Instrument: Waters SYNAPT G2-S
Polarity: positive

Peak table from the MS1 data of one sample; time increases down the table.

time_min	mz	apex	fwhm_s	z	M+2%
6.64	258.115	2.3e2	8	-	-
6.64	447.271	1.9e2	2	-	-
6.64	558.319	2.1e2	1	-	-
6.64	244.642	2.7e2	2	-	-
6.65	171.149	4.4e2	2	-	-
6.65	448.254	2.2e2	3	-	-
6.65	503.279	2.2e2	1	-	-
6.66	421.234	3.0e2	1	-	-
6.66	331.214	3.3e2	1	-	-
6.66	448.251	2.8e2	1	-	-
6.66	463.245	2.0e2	6	-	-
6.66	189.057	2.2e2	1	-	-
6.67	171.113	3.4e2	1	-	-
6.68	279.094	2.0e2	3	-	-
6.68	69.034	2.2e2	1	-	-
6.69	325.210	2.1e2	2	-	-
6.69	279.091	1.9e2	4	-	-
6.70	268.104	2.0e2	1	-	-
6.70	194.117	3.4e2	1	-	-
6.70	503.281	2.2e2	1	-	-
6.70	176.126	2.0e2	2	-	-
6.70	331.713	2.2e2	2	-	-
6.70	491.286	2.2e2	1	-	-
6.71	147.011	4.0e2	7	-	-
6.71	171.149	3.3e2	3	-	-
6.71	170.128	2.2e2	8	-	-
6.71	361.177	2.2e2	1	-	-
6.71	558.317	2.1e2	2	-	-
6.71	331.214	3.9e2	3	-	-
6.73	492.280	2.8e2	3	-	-
6.74	331.714	2.3e2	2	-	-
6.74	345.282	3.1e2	2	-	-
6.74	274.179	2.9e2	2	-	-
6.75	205.663	2.0e2	1	-	-
6.75	345.285	3.6e2	1	-	-
6.76	325.214	3.0e2	1	-	-
6.76	171.114	2.5e2	1	-	-
6.76	111.092	3.1e2	7	-	-
6.76	279.090	2.0e2	3	-	-
6.77	345.284	4.0e2	1	-	-
6.77	158.997	3.2e2	1	-	-
6.78	359.163	2.4e2	2	-	-
6.82	274.681	2.0e2	3	-	-
6.82	492.279	2.6e2	3	1	-
6.83	104.071	2.4e2	3	-	-
6.83	175.624	2.2e2	2	-	-
6.83	125.108	2.0e2	4	-	-
6.84	158.996	2.7e2	1	-	-
6.85	111.092	2.2e2	2	-	-
6.85	194.117	2.8e2	1	-	-
6.85	171.148	2.8e2	7	-	-
6.85	447.270	2.2e2	5	-	-
6.86	150.112	2.8e2	1	-	-
6.86	171.113	3.2e2	2	-	-
6.87	331.715	2.1e2	2	-	-
6.87	268.105	2.0e2	1	-	-
6.87	171.150	3.2e2	1	-	-
6.89	104.071	2.5e2	2	-	-
6.89	279.095	2.4e2	2	-	-
6.89	140.002	3.1e2	2	-	-
6.89	125.107	2.1e2	1	-	-
6.89	244.644	2.0e2	2	-	-
6.89	421.237	2.0e2	1	-	-
6.89	331.213	4.0e2	3	-	-
6.89	514.294	2.2e2	2	-	-
6.89	189.057	2.1e2	1	-	-
6.89	325.214	1.9e2	1	-	-
6.90	448.253	3.2e2	1	-	-
6.90	150.112	2.4e2	1	-	-
6.91	205.160	3.7e2	3	-	-
6.91	274.177	3.0e2	1	-	-
6.92	513.311	2.7e2	1	-	-
6.92	492.281	2.2e2	1	-	-
6.92	170.129	3.5e2	1	-	-
6.93	111.092	2.8e2	3	-	-
6.95	503.283	2.0e2	3	-	-
6.95	492.276	2.1e2	3	-	-
6.96	274.179	2.0e2	2	-	-
6.96	331.714	2.6e2	2	-	-
6.97	136.062	2.5e2	1	-	-
6.97	279.094	2.3e2	1	-	-
6.98	448.255	3.5e2	2	-	-
6.98	388.179	2.0e2	1	-	-
6.98	447.268	2.2e2	3	-	-
6.99	345.282	4.2e2	1	-	-
6.99	170.128	2.0e2	3	-	-
6.99	205.665	1.9e2	1	-	-
6.99	292.140	2.2e2	1	-	-
6.99	189.058	2.1e2	4	-	-
7.00	331.212	3.8e2	4	-	-
7.00	171.113	2.9e2	2	-	-
7.02	448.252	2.8e2	5	-	-
7.03	308.708	2.5e2	2	-	-
7.03	492.282	2.5e2	3	-	-
7.04	325.211	2.9e2	1	-	-
7.04	244.644	3.6e2	3	-	-
7.04	150.113	2.1e2	1	-	-
7.05	125.108	3.4e2	1	-	-
7.05	514.296	2.0e2	1	-	-
7.05	205.664	2.8e2	4	-	-
7.05	432.204	2.4e2	1	-	-
7.05	361.179	2.2e2	1	-	-
7.07	421.238	2.0e2	5	-	-
7.07	634.319	2.0e2	3	-	-
7.08	291.140	4.4e2	1	-	-
7.09	331.715	1.9e2	3	-	-
7.09	147.011	3.8e2	2	-	-
7.10	244.644	2.1e2	2	-	-
7.10	158.997	3.9e2	1	-	-
7.10	345.280	2.5e2	4	-	-
7.10	274.180	2.8e2	2	-	-
7.11	448.253	3.0e2	1	-	-
7.11	194.118	2.2e2	1	-	-
7.12	333.147	2.2e2	2	-	-
7.12	171.113	3.9e2	2	-	-
7.13	199.180	2.0e2	2	-	-
7.13	140.002	2.2e2	4	-	-
7.14	345.284	3.4e2	3	-	-
7.14	279.093	2.2e2	1	-	-
7.15	170.130	3.0e2	5	-	-
7.15	157.974	2.3e2	1	-	-
7.15	157.134	1.9e2	1	-	-
7.17	158.013	2.2e2	1	-	-
7.17	104.071	2.1e2	6	-	-
7.17	158.996	2.5e2	5	-	-
7.18	446.272	3.9e2	1	-	-
7.18	333.149	2.2e2	2	-	-
7.18	189.058	2.7e2	1	-	-
7.18	205.661	3.4e2	2	-	-
7.19	492.279	3.0e2	1	-	-
7.19	634.319	2.5e2	5	-	-
7.19	140.002	2.5e2	2	-	-
7.21	111.092	3.7e2	5	-	-
7.21	121.040	1.9e2	1	-	-
7.21	477.262	3.0e2	4	-	-
7.22	447.272	2.0e2	2	-	-
7.25	421.235	2.2e2	3	-	-
7.25	279.092	3.0e2	1	-	-
7.26	331.213	3.3e2	8	-	-
7.26	274.179	2.9e2	2	-	-
7.27	345.282	4.2e2	1	-	-
7.27	361.178	2.8e2	2	-	-
7.27	170.129	2.2e2	2	-	-
7.29	244.643	2.5e2	2	-	-
7.29	104.071	2.3e2	2	-	-
7.29	491.270	2.8e2	2	-	-
7.30	171.150	4.0e2	1	-	-
7.30	308.707	2.6e2	1	-	-
7.30	463.245	2.2e2	3	-	-
7.30	315.138	2.8e2	1	-	-
7.31	448.254	2.8e2	9	-	-
7.32	274.682	2.4e2	1	-	-
7.32	150.114	3.0e2	1	-	-
7.33	448.260	2.7e2	2	-	-
7.34	421.235	2.9e2	2	-	-
7.34	171.115	2.1e2	1	-	-
7.34	448.254	4.1e2	4	1	-
7.35	147.011	4.2e2	1	-	-
7.36	333.146	2.2e2	1	-	-
7.36	331.714	2.0e2	3	-	-
7.36	331.216	1.9e2	2	-	-
7.37	171.114	3.0e2	3	-	-
7.37	291.140	4.0e2	1	-	-
7.38	239.148	2.1e2	2	-	-
7.38	244.644	2.2e2	2	-	-
7.38	558.322	1.9e2	1	-	-
7.39	298.108	2.2e2	3	-	-
7.39	150.112	2.3e2	2	-	-
7.40	176.128	2.2e2	2	-	-
7.40	448.249	3.0e2	2	-	-
7.40	279.093	2.4e2	1	-	-
7.40	447.271	2.0e2	4	-	-
7.41	477.263	2.2e2	2	-	-
7.41	274.178	2.6e2	5	-	-
7.42	147.010	3.2e2	1	-	-
7.42	221.029	1.9e2	4	-	-
7.46	111.093	3.1e2	2	-	-
7.47	426.134	3.3e2	4	-	-
7.47	244.641	2.8e2	1	-	-
7.47	140.002	2.8e2	1	-	-
7.48	421.233	2.4e2	1	-	-
7.48	489.263	2.5e2	1	-	-
7.48	170.128	2.4e2	1	-	-
7.48	576.326	2.1e2	2	-	-
7.48	492.277	2.6e2	2	-	-
7.49	426.130	3.0e2	1	-	-
7.50	140.002	2.0e2	2	-	-
7.50	171.114	3.9e2	1	-	-
7.50	104.071	3.5e2	1	-	-
7.50	558.319	2.2e2	2	-	-
7.50	634.316	2.2e2	3	-	-
7.51	426.132	4.0e2	4	-	-
7.52	446.272	3.1e2	2	-	-
7.52	463.247	3.0e2	1	-	-
7.52	194.116	2.1e2	1	-	-
7.52	477.261	2.0e2	3	-	-
7.53	175.624	3.2e2	2	-	-
7.53	158.997	2.7e2	7	-	-
7.53	421.236	2.3e2	3	-	-
7.53	189.058	2.5e2	2	-	-
